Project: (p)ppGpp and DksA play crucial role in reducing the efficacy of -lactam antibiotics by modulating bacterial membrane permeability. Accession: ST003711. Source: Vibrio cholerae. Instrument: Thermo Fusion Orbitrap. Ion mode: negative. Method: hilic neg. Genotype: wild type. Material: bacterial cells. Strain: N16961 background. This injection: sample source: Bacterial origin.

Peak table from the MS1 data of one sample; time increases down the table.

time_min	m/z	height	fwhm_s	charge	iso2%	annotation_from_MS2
7.11	574.8188	6.2e4	9	-	-
7.17	336.9711	9.4e5	7	-	-
7.17	238.9940	9.1e5	5	-	-
7.17	434.9480	4.0e5	5	-	-
7.17	294.9605	2.6e5	7	-	-
7.17	224.9783	1.3e5	7	-	-
7.17	532.9253	1.3e5	5	-	-
7.20	320.9971	1.3e6	7	1	7
7.20	360.9897	3.0e5	7	-	-
7.20	278.9866	2.9e5	5	-	-
7.20	306.9815	2.5e5	5	-	-
7.20	418.9742	2.3e5	5	-	-
7.20	119.0169	8.7e4	7	-	-
7.20	179.0381	8.2e4	7	-	-
7.20	582.9804	6.8e4	5	-	-
7.23	388.9845	1.8e5	7	-	-
7.23	470.9876	1.4e5	5	-	-
7.23	524.9960	8.8e4	5	-	-
7.26	116.9723	3.4e5	35	-	-
7.26	140.9958	2.0e5	7	-	-
7.26	141.0363	1.5e5	9	-	-
7.26	248.9970	1.5e5	19	-	-
7.26	118.9694	1.2e5	32	-	-
7.29	396.9719	1.0e5	19	-	-
7.32	331.0001	2.1e5	19	-	-
7.32	112.9855	2.0e5	12	-	-
7.32	362.9820	1.9e5	19	1	-
7.32	141.4635	1.8e5	14	-	-
7.32	140.5722	1.8e5	10	-	-
7.32	276.9919	1.8e5	17	1	-
7.32	440.9981	1.5e5	17	1	-
7.32	346.0191	1.5e5	17	-	-
7.32	444.9849	1.3e5	16	-	-
7.32	413.0031	1.3e5	19	1	-
7.32	523.0012	1.1e5	17	-	-
7.32	832.9841	7.6e4	12	-	-
7.32	860.9959	6.7e4	16	-	-
7.35	697.9983	2.1e5	14	1	-
7.35	627.9761	1.1e5	14	1	-
7.35	750.9805	1.0e5	14	1	-
7.35	141.0344	9.5e4	14	-	-
7.35	605.0045	8.2e4	16	-	-
7.35	141.0012	7.5e4	19	-	-
7.35	649.9890	6.7e4	14	-	-
7.35	914.9876	6.3e4	11	2	-
7.35	141.4621	6.1e4	19	-	-
7.38	127.0011	7.4e6	19	1	1
7.38	141.0321	1.3e5	17	-	-
7.38	140.9992	7.7e4	14	-	-
7.38	140.5737	7.0e4	19	-	-
7.41	141.0168	9.6e7	19	1	1
7.41	223.0201	1.6e7	17	1	1
7.41	291.0076	3.4e6	17	1	2
7.41	373.0106	3.2e6	16	1	2
7.41	455.0137	2.0e6	16	1	3
7.41	209.0044	1.3e6	19	1	1
7.41	656.9968	1.1e6	14	1	4
7.41	797.0419	1.1e6	12	1	5
7.41	619.0199	8.9e5	14	1	4
7.41	783.0265	2.3e5	14	1	-
7.41	358.9951	2.0e5	17	1	-
7.41	124.0015	2.0e5	19	-	-
7.41	780.0018	1.8e5	12	1	-
7.41	615.9954	1.6e5	14	-	-
7.41	768.0213	1.5e5	9	-	-
7.41	478.9749	1.4e5	17	-	-
7.41	809.0230	1.4e5	9	-	-
7.41	862.0048	1.1e5	12	2	-
7.41	727.0194	1.0e5	11	-	-
7.41	850.0244	9.8e4	11	2	-
7.41	772.9942	9.2e4	11	2	-
7.41	778.9927	9.1e4	14	-	-
7.41	731.9924	8.9e4	11	-	-
7.41	614.9863	8.7e4	17	-	-
7.41	533.9923	7.3e4	14	-	-
7.41	739.5018	6.1e4	11	-	-
7.44	305.0233	2.8e7	16	1	2
7.44	387.0263	2.2e7	14	1	2
7.44	469.0293	1.3e7	14	1	3
7.44	551.0325	8.8e6	14	1	3
7.44	633.0355	5.2e6	12	1	4
7.44	715.0386	3.1e6	12	1	5
7.44	345.0157	1.8e6	17	-	-
7.44	537.0168	1.5e6	14	1	3
7.44	263.0127	1.4e6	19	1	2
7.44	574.9937	1.1e6	14	1	3
7.44	427.0187	1.0e6	17	1	2
7.44	739.0001	8.3e5	14	1	5
7.44	509.0218	7.5e5	16	1	3
7.44	492.9905	7.5e5	16	1	3
7.44	821.0034	7.4e5	12	1	6
7.44	701.0231	6.3e5	14	1	-
7.44	410.9875	5.6e5	17	1	3
7.44	903.0066	5.5e5	12	1	7
7.44	879.0454	4.9e5	12	1	9
7.44	985.0098	3.2e5	12	-	-
7.44	141.0376	2.8e5	14	-	-
7.44	731.0127	2.8e5	7	1	-
7.44	591.0251	2.5e5	14	1	-
7.44	961.0489	2.4e5	11	1	-
7.44	642.9814	1.9e5	16	1	-
7.44	560.9780	1.7e5	16	1	-
7.44	724.9846	1.6e5	14	1	-
7.44	280.9787	1.5e5	19	-	-
7.44	926.9681	1.4e5	14	1	-
7.44	495.0062	1.2e5	16	-	-
7.44	608.9899	1.2e5	14	-	-
7.44	888.9910	1.2e5	14	-	-
7.44	690.9920	1.2e5	14	-	-
7.44	709.9795	1.2e5	14	-	-
7.44	865.0297	1.1e5	12	1	-
7.44	806.9877	1.1e5	14	-	-
7.44	891.0264	1.1e5	9	-	-
7.44	668.9778	1.1e5	16	-	-
7.44	813.0162	1.1e5	9	-	-
7.44	526.9881	9.2e4	16	-	-
7.44	844.9641	9.2e4	16	1	16
7.44	970.9947	9.1e4	12	-	-
7.44	696.9895	8.6e4	17	-	-
7.44	686.0177	8.4e4	11	-	-
7.44	698.5004	8.4e4	12	-	-
7.44	791.9826	8.2e4	14	-	-
7.44	657.4987	7.6e4	12	-	-
7.44	780.5036	7.1e4	11	-	-
7.44	873.9858	6.4e4	14	2	-
7.44	762.9615	6.3e4	19	-	-
7.44	761.0135	6.2e4	12	-	-
7.44	920.0473	6.1e4	11	-	-
7.44	716.9972	6.1e4	7	-	-
7.46	403.0002	9.5e5	9	1	6
7.46	485.0033	8.1e5	9	1	5
7.46	320.9971	7.3e5	7	-	-
7.46	567.0064	7.2e5	9	1	5
7.46	649.0096	4.9e5	9	1	-
7.46	181.0094	3.4e5	21	-	-
7.46	140.9967	2.3e5	16	-	-
7.46	754.9741	1.3e5	7	-	-
7.46	442.9928	1.3e5	9	-	-
7.46	590.9677	1.3e5	7	-	-
7.46	672.9710	1.3e5	7	-	-
7.46	552.9910	1.3e5	9	-	-
7.46	141.0006	1.2e5	12	-	-
7.46	508.9645	1.1e5	9	-	-
7.46	836.9773	1.0e5	7	-	-
7.46	918.9806	1.0e5	7	-	-
7.46	634.9941	9.3e4	9	1	-
7.46	524.9958	8.4e4	7	-	-
7.46	895.0196	7.7e4	7	-	-
7.46	364.9791	6.8e4	19	-	-
7.46	746.9874	6.6e4	5	-	-
7.46	532.9833	6.2e4	17	-	-
7.49	99.0062	4.6e5	25	1	-
7.49	360.9898	1.6e5	9	-	-
7.49	328.9844	1.4e5	21	-	-
7.49	238.9941	1.4e5	9	-	-
7.49	278.9866	1.0e5	11	-	-
7.49	141.0392	8.1e4	7	-	-
7.52	246.9814	1.1e5	14	-	-
7.61	125.0430	1.3e5	9	1	-
7.61	158.9888	1.0e5	243	-	-
7.64	156.9907	1.3e6	243	-	-
7.70	133.0141	6.1e4	14	-	-	C4H5O5-
7.76	142.9751	1.2e5	239	-	-
7.76	157.9941	6.3e4	268	-	-
7.85	96.9696	1.9e5	239	-	-	H2O4P-
7.88	133.0141	6.8e4	50	-	-	C4H5O5-
8.53	145.0981	5.3e5	12	1	-
8.59	173.1043	1.1e5	12	1	-	C6H13N4O2-
9.68	108.9018	6.6e4	209	-	-
9.91	84.0089	6.8e4	7	-	-
10.15	155.0016	1.0e5	241	-	-
10.36	220.1469	1.0e5	7	-	-
10.83	220.1469	6.6e4	7	-	-
10.89	132.9463	1.3e5	223	-	-
10.92	116.9723	6.1e4	41	-	-
11.27	84.0089	7.8e4	7	-	-
11.33	166.9836	8.9e4	236	-	-
11.33	121.0293	6.5e4	305	-	-
11.36	111.0198	6.5e4	241	-	-
11.39	220.1469	8.2e4	7	-	-
12.04	96.9696	1.5e5	622	-	-	H2O4P-
12.93	111.0198	6.4e4	181	-	-
13.94	101.0242	6.3e4	170	-	-
14.32	220.1469	8.3e4	9	-	-
14.49	108.9018	6.3e4	166	-	-
14.55	111.0198	6.7e4	167	-	-
16.14	220.1469	7.6e4	14	1	-
16.19	101.0242	6.3e4	48	-	-
16.55	89.0242	6.6e4	231	-	-
17.25	101.0242	6.1e4	33	-	-
17.28	121.0293	7.0e4	319	-	-
17.43	101.0242	6.4e4	54	1	-
17.51	217.0031	1.3e5	643	-	-
18.33	75.0086	8.8e4	283	-	-
18.60	121.0293	7.0e4	76	-	-
18.89	89.0242	6.4e4	140	-	-
19.15	111.0198	6.2e4	178	-	-
19.21	101.0242	6.9e4	95	-	-
19.39	297.1531	2.8e5	9	1	3	C16H25O3S-
19.42	311.1688	9.3e5	9	1	4	C17H27O3S-
19.48	325.1845	8.0e5	9	1	5
19.48	279.2331	9.9e4	9	1	-
19.51	255.2331	9.8e5	12	1	1	C16H31O2-
19.51	281.2488	1.9e5	11	1	-
19.51	339.2001	1.8e5	9	1	5
19.54	283.2644	1.0e6	11	1	2
19.54	227.0049	1.1e5	615	-	-
19.57	166.9836	1.4e5	521	-	-
19.60	83.0249	8.5e4	37	-	-
19.98	134.8945	9.8e4	110	-	-
20.33	132.9463	1.6e5	624	-	-
21.69	144.1109	6.4e4	140	-	-
21.93	199.8050	6.1e4	69	-	-
21.99	197.8079	1.2e5	71	-	-
21.99	195.8108	9.8e4	67	-	-
